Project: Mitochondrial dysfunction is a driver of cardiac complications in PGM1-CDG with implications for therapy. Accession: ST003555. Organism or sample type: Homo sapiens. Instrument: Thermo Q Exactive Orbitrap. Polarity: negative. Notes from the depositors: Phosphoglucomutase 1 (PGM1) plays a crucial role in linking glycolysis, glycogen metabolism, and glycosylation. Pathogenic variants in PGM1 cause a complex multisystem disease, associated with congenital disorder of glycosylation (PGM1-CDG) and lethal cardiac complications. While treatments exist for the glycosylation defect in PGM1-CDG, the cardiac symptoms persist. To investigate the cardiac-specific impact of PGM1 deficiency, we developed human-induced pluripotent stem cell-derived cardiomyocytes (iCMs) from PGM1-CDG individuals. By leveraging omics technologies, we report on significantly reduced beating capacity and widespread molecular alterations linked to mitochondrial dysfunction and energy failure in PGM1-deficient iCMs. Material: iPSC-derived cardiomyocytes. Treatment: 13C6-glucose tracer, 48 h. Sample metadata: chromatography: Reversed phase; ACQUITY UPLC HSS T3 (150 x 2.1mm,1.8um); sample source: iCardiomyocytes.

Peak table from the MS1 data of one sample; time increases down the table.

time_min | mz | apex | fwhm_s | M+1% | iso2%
8.17 | 122.025 | 3.2e6 | 99 | - | -
8.17 | 140.012 | 3.0e6 | 69 | - | -
8.17 | 178.973 | 2.7e6 | 62 | - | -
8.17 | 185.043 | 2.3e6 | 45 | 7 | -
8.17 | 75.009 | 1.7e6 | 141 | - | -
8.17 | 142.020 | 1.6e6 | 75 | - | -
8.17 | 201.071 | 8.3e5 | 39 | - | -
8.18 | 87.009 | 3.2e6 | 46 | 4 | -
8.18 | 201.025 | 2.0e6 | 76 | 7 | 14
8.18 | 162.894 | 8.5e5 | 76 | - | -
8.18 | 218.981 | 6.6e5 | 55 | - | -
8.18 | 260.975 | 5.1e5 | 52 | - | -
8.21 | 115.921 | 9.3e6 | 2 | - | -
8.21 | 122.025 | 3.4e6 | 43 | - | -
8.21 | 300.127 | 2.2e6 | 78 | 10 | -
8.21 | 132.923 | 1.3e6 | 93 | - | -
8.21 | 169.012 | 9.7e5 | 31 | - | -
8.22 | 187.885 | 7.8e5 | 3 | - | -
8.22 | 156.001 | 5.6e5 | 73 | - | -
8.24 | 114.934 | 1.7e6 | 101 | - | -
8.24 | 316.121 | 5.4e5 | 96 | - | -
8.25 | 115.921 | 8.8e6 | 2 | - | -
8.25 | 117.929 | 4.0e6 | 24 | - | -
8.26 | 156.895 | 5.3e5 | 73 | - | -
8.27 | 145.062 | 1.2e6 | 81 | - | -
8.28 | 187.885 | 2.5e6 | 3 | - | -
8.32 | 300.139 | 8.3e5 | 42 | - | -
8.33 | 295.929 | 7.0e5 | 20 | - | -
8.33 | 160.999 | 5.8e5 | 16 | - | -
8.35 | 165.837 | 4.7e6 | 4 | - | -
8.35 | 292.934 | 6.7e5 | 19 | - | -
8.36 | 187.885 | 4.8e6 | 5 | - | -
8.37 | 211.929 | 7.2e6 | 32 | 4 | 34
8.37 | 184.906 | 8.2e5 | 24 | - | -
8.37 | 134.895 | 1.0e7 | 6 | - | -
8.37 | 293.932 | 2.3e6 | 20 | - | -
8.37 | 100.934 | 2.0e6 | 90 | - | -
8.37 | 118.969 | 1.0e6 | 27 | - | -
8.39 | 165.837 | 7.1e6 | 3 | - | -
8.41 | 130.957 | 2.0e6 | 31 | - | -
8.41 | 212.927 | 1.5e6 | 38 | - | -
8.42 | 130.944 | 3.9e6 | 85 | - | -
8.42 | 194.095 | 1.6e6 | 40 | 9 | -
8.42 | 132.954 | 8.4e5 | 26 | - | -
8.42 | 113.926 | 5.0e5 | 74 | - | -
8.43 | 134.895 | 1.5e7 | 5 | - | -
8.43 | 298.142 | 2.5e6 | 42 | 12 | -
8.45 | 115.921 | 9.7e6 | 5 | - | -
8.45 | 187.885 | 5.5e6 | 6 | - | -
8.45 | 189.882 | 3.5e6 | 30 | - | -
8.45 | 92.928 | 2.3e6 | 30 | - | -
8.45 | 94.925 | 1.9e6 | 29 | - | -
8.45 | 128.871 | 1.5e6 | 27 | - | -
8.45 | 214.924 | 9.9e5 | 34 | - | -
8.45 | 130.868 | 9.0e5 | 26 | - | -
8.50 | 187.885 | 5.0e6 | 4 | - | -
8.50 | 139.043 | 3.0e6 | 35 | - | -
8.50 | 186.887 | 2.0e6 | 25 | - | -
8.50 | 274.152 | 1.3e6 | 30 | - | -
8.52 | 232.087 | 1.5e6 | 31 | - | -
8.52 | 190.879 | 5.9e5 | 29 | - | -
8.52 | 191.879 | 5.8e5 | 28 | - | -
8.53 | 115.921 | 8.7e6 | 8 | - | -
8.53 | 163.840 | 8.3e6 | 30 | - | -
8.53 | 139.043 | 3.4e6 | 11 | - | -
8.53 | 131.866 | 1.0e6 | 27 | - | -
8.55 | 210.931 | 5.7e6 | 36 | 5 | 20
8.55 | 127.874 | 3.8e6 | 20 | - | -
8.55 | 188.882 | 5.9e5 | 29 | - | -
8.56 | 165.837 | 7.9e6 | 19 | - | -
8.56 | 234.084 | 9.0e5 | 32 | 9 | -
8.57 | 70.946 | 6.1e6 | 11 | - | -
8.57 | 164.839 | 4.3e6 | 26 | - | -
8.57 | 129.871 | 2.5e6 | 27 | - | -
8.57 | 188.884 | 1.1e6 | 29 | - | -
8.57 | 196.092 | 5.4e5 | 40 | - | -
8.58 | 272.155 | 1.9e6 | 31 | 15 | -
8.60 | 136.892 | 9.2e6 | 11 | - | -
8.61 | 167.834 | 2.6e6 | 30 | - | -
8.62 | 96.970 | 1.7e7 | 5 | - | -
8.62 | 72.943 | 6.7e6 | 12 | - | -
8.62 | 162.842 | 5.1e6 | 26 | - | -
8.63 | 168.832 | 7.2e5 | 24 | - | -
8.64 | 129.869 | 1.5e6 | 27 | - | -
8.65 | 164.838 | 1.3e6 | 27 | - | -
8.65 | 507.082 | 5.3e5 | 10 | - | -
8.67 | 70.946 | 8.8e6 | 6 | - | -
8.67 | 72.943 | 8.5e6 | 3 | - | -
8.67 | 197.808 | 4.9e6 | 11 | - | -
8.68 | 136.892 | 1.5e7 | 6 | - | -
8.69 | 116.928 | 1.4e7 | 4 | - | -
8.70 | 166.836 | 1.4e6 | 26 | - | -
8.70 | 218.090 | 1.2e6 | 27 | - | -
8.71 | 132.946 | 5.9e6 | 9 | - | -
8.71 | 135.895 | 5.3e6 | 12 | - | -
8.72 | 78.959 | 2.7e6 | 15 | - | -
8.72 | 429.058 | 8.8e5 | 10 | 16 | -
8.73 | 251.063 | 5.8e6 | 5 | - | -
8.73 | 248.053 | 2.9e6 | 5 | 6 | 20
8.73 | 216.092 | 1.8e6 | 28 | - | -
8.74 | 245.043 | 9.8e6 | 5 | 7 | 2
8.74 | 166.835 | 1.9e6 | 25 | - | -
8.74 | 119.035 | 6.6e6 | 38 | - | -
8.76 | 132.946 | 9.1e6 | 3 | - | -
8.77 | 135.895 | 6.8e6 | 4 | - | -
8.77 | 214.113 | 5.8e5 | 29 | - | -
8.79 | 72.943 | 1.1e7 | 9 | - | -
8.79 | 197.808 | 9.1e6 | 8 | - | -
8.79 | 195.811 | 7.0e6 | 10 | - | -
8.79 | 176.936 | 4.0e6 | 3 | - | -
8.79 | 225.840 | 2.1e6 | 18 | - | -
8.79 | 191.861 | 5.3e5 | 26 | - | -
8.80 | 189.864 | 1.6e6 | 20 | - | -
8.80 | 227.837 | 1.3e6 | 16 | - | -
8.80 | 308.098 | 5.8e5 | 5 | - | -
8.81 | 78.959 | 8.6e6 | 3 | - | -
8.81 | 265.042 | 1.3e6 | 17 | - | -
8.82 | 399.948 | 1.7e6 | 21 | 20 | 74
8.82 | 363.018 | 5.0e5 | 13 | - | -
8.83 | 176.936 | 1.1e7 | 2 | - | -
8.83 | 197.808 | 1.1e7 | 2 | - | -
8.83 | 195.811 | 8.7e6 | 3 | - | -
8.83 | 196.895 | 8.5e6 | 3 | - | -
8.83 | 132.900 | 3.6e6 | 15 | - | -
8.83 | 330.132 | 6.6e5 | 51 | 16 | 37
8.86 | 78.959 | 1.5e7 | 3 | - | -
8.86 | 135.895 | 9.0e6 | 5 | 6 | -
8.87 | 586.854 | 6.9e5 | 5 | - | -
8.89 | 292.923 | 1.7e7 | 7 | - | -
8.89 | 197.808 | 1.7e7 | 6 | 2 | 45
8.89 | 135.895 | 1.3e7 | 3 | 4 | 32
8.89 | 195.811 | 1.3e7 | 6 | - | -
8.89 | 390.899 | 4.0e6 | 6 | - | -
8.89 | 153.869 | 2.1e6 | 22 | - | -
8.89 | 488.877 | 1.7e6 | 6 | - | -
8.89 | 191.020 | 1.6e6 | 9 | - | -
8.89 | 148.053 | 1.6e6 | 2 | - | -
8.89 | 155.866 | 1.4e6 | 19 | - | -
8.89 | 510.859 | 1.3e6 | 8 | - | -
8.89 | 188.866 | 1.2e6 | 27 | - | -
8.89 | 158.925 | 9.3e5 | 8 | - | -
8.89 | 287.840 | 7.5e5 | 16 | - | -
8.89 | 608.836 | 5.9e5 | 8 | - | -
8.89 | 174.947 | 5.9e5 | 9 | - | -
8.89 | 196.951 | 5.7e5 | 8 | - | -
8.89 | 447.817 | 5.4e5 | 8 | - | -
8.90 | 132.900 | 5.7e6 | 4 | - | -
8.90 | 314.905 | 2.8e6 | 15 | - | -
8.90 | 412.882 | 2.6e6 | 10 | - | -
8.90 | 138.890 | 1.0e6 | 12 | - | -
8.90 | 326.064 | 9.1e5 | 4 | - | -
8.90 | 160.842 | 6.8e5 | 15 | - | -
8.90 | 150.890 | 5.3e5 | 16 | - | -
8.90 | 224.842 | 5.2e5 | 24 | - | -
8.90 | 118.900 | 5.0e5 | 11 | - | -
8.90 | 290.088 | 4.9e5 | 5 | - | -
8.91 | 164.839 | 2.9e6 | 7 | - | -
8.91 | 149.056 | 2.8e6 | 5 | 16 | 25
8.91 | 173.057 | 1.4e6 | 4 | 11 | 25
8.91 | 140.917 | 9.9e5 | 6 | - | -
8.91 | 116.035 | 8.3e5 | 6 | - | -
8.91 | 98.967 | 7.0e5 | 41 | - | -
8.92 | 134.943 | 1.1e7 | 7 | - | -
8.92 | 122.907 | 1.5e6 | 6 | - | -
8.92 | 233.800 | 1.3e6 | 9 | - | -
8.94 | 146.046 | 1.4e7 | 6 | 20 | 25
8.94 | 204.092 | 1.7e6 | 9 | 11 | -
8.95 | 200.098 | 1.5e7 | 9 | 9 | 66
8.95 | 128.035 | 4.7e6 | 5 | - | -
8.95 | 74.940 | 4.2e6 | 9 | - | -
8.97 | 256.160 | 7.2e6 | 6 | 13 | 68
8.97 | 420.226 | 7.5e5 | 6 | 20 | 49
8.97 | 260.154 | 7.4e5 | 6 | - | -
8.98 | 92.035 | 3.6e6 | 2 | - | -
8.99 | 233.803 | 7.3e5 | 9 | - | -
8.99 | 144.035 | 6.6e5 | 6 | - | -
8.99 | 418.229 | 5.9e5 | 6 | - | -
8.99 | 255.098 | 4.9e5 | 6 | - | -
8.99 | 146.032 | 4.9e5 | 5 | - | -
9.00 | 134.943 | 6.6e6 | 4 | - | -
9.01 | 89.024 | 6.8e6 | 2 | - | -
9.01 | 154.928 | 4.7e6 | 9 | - | -
9.01 | 92.928 | 2.2e6 | 8 | - | -
9.01 | 236.799 | 1.9e6 | 9 | - | -
9.01 | 234.802 | 1.9e6 | 9 | - | -
9.01 | 94.925 | 1.7e6 | 8 | - | -
9.01 | 156.925 | 1.5e6 | 10 | - | -
9.01 | 231.803 | 1.3e6 | 9 | - | -
9.01 | 234.798 | 1.2e6 | 8 | - | -
9.01 | 230.801 | 1.1e6 | 9 | - | -
9.01 | 236.804 | 7.9e5 | 9 | - | -
9.01 | 238.801 | 7.2e5 | 9 | - | -
9.01 | 235.800 | 6.6e5 | 9 | - | -
9.01 | 232.799 | 6.3e5 | 8 | - | -
9.01 | 238.796 | 6.3e5 | 9 | - | -
9.01 | 168.832 | 5.1e5 | 10 | - | -
9.02 | 216.928 | 4.0e6 | 12 | - | -
9.02 | 164.839 | 3.5e6 | 7 | - | -
9.02 | 232.801 | 1.4e6 | 9 | - | -
9.02 | 228.803 | 1.2e6 | 9 | - | -
